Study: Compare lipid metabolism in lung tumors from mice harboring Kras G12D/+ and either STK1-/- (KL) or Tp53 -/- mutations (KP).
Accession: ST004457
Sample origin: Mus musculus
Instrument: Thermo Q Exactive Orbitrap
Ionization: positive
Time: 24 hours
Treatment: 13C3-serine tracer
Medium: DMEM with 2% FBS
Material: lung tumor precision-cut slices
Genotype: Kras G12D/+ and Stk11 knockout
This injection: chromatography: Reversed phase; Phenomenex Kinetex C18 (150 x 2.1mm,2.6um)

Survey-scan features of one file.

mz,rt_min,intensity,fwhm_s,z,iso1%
1524.136,12.09,2.3e7,4,1,96
1493.133,12.09,1.8e7,4,-,-
1466.115,12.09,1.4e7,4,1,85
756.550,12.09,1.3e7,9,1,43
538.519,12.09,1.2e7,5,1,40
1408.073,12.09,7.7e6,3,1,84
520.508,12.10,1.9e7,5,1,44
735.571,12.11,1.7e9,9,-,-
1468.130,12.12,9.4e8,6,1,89
736.574,12.13,4.4e8,9,1,16
734.569,12.15,3.8e9,9,-,-
1482.088,12.16,4.6e7,5,1,96
738.579,12.16,1.1e7,9,1,17
1500.136,12.17,3.0e7,6,1,108
1526.151,12.18,2.9e7,5,1,94
748.526,12.18,1.4e8,6,1,49
766.573,12.18,9.5e7,6,1,51
792.589,12.19,1.1e8,6,1,50
692.522,12.19,1.9e7,5,1,42
772.584,12.19,8.3e6,6,1,46
1476.136,12.19,7.8e6,4,1,96
1458.089,12.20,7.1e7,4,1,94
1472.048,12.20,1.0e7,4,1,92
742.573,12.21,3.4e7,5,1,46
724.528,12.22,4.8e8,5,1,45
1502.150,12.22,5.0e7,5,1,87
1448.047,12.22,2.3e7,4,1,83
1478.151,12.22,8.8e6,6,1,84
706.574,12.23,1.7e7,6,1,46
1508.105,12.23,7.7e6,6,-,-
768.589,12.24,3.8e8,6,1,50
669.334,12.24,1.0e7,5,1,32
1494.147,12.24,1.3e8,7,1,92
700.527,12.24,4.8e7,7,1,44
1484.104,12.24,4.8e7,7,1,93
774.542,12.24,1.6e7,8,1,57
1450.058,12.24,1.2e7,6,-,-
744.590,12.25,9.3e7,7,1,45
1528.166,12.25,4.8e7,5,1,94
1505.168,12.25,1.7e7,6,1,47
